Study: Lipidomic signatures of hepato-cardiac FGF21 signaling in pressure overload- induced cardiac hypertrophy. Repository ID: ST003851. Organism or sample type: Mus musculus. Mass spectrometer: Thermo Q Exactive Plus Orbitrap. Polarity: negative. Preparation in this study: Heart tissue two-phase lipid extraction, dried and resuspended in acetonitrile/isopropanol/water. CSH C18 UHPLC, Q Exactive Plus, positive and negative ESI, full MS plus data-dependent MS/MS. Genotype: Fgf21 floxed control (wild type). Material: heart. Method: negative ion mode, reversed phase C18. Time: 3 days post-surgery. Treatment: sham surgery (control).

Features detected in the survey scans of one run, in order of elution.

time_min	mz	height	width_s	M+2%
3.01	501.0365	6.5e4	16	-
3.02	341.0045	1.6e5	13	-
3.02	199.8638	1.3e5	9	-
3.02	212.9973	9.6e4	15	-
3.02	333.0188	9.2e4	14	-
3.02	389.0060	8.4e4	25	-
3.02	419.0328	7.5e4	15	-
3.02	519.0267	7.1e4	15	-
3.02	170.8321	6.4e4	9	-
3.02	463.0226	6.4e4	14	-
3.02	573.0371	6.4e4	15	-
3.02	291.0075	1.3e5	16	-
3.02	473.2829	1.2e5	7	-
3.02	323.0139	1.2e5	15	-
3.02	387.0267	1.1e5	15	-
3.02	373.0107	1.1e5	15	-
3.02	273.0170	1.1e5	15	-
3.02	242.9057	9.1e4	66	-
3.02	197.0023	8.4e4	15	-
3.02	455.0142	8.1e4	17	-
3.02	529.0306	8.1e4	15	-
3.02	621.0379	7.8e4	11	-
3.02	230.9883	7.8e4	15	-
3.02	319.0026	7.8e4	16	-
3.02	533.0424	7.8e4	13	-
3.02	601.0305	7.5e4	12	-
3.02	417.0172	7.3e4	18	-
3.02	451.0027	7.2e4	15	-
3.02	451.0393	6.8e4	15	-
3.02	593.0435	6.7e4	15	-
3.02	449.0236	6.3e4	16	-
3.03	241.0103	1.5e5	15	-
3.03	276.9916	8.5e4	16	-
3.03	267.0064	8.4e4	11	-
3.03	308.9981	8.1e4	17	-
3.03	497.0247	7.6e4	16	-
3.03	575.0526	6.3e4	14	-
3.04	561.0370	9.1e4	16	-
3.04	229.0089	9.1e4	17	-
3.04	625.0499	7.1e4	12	-
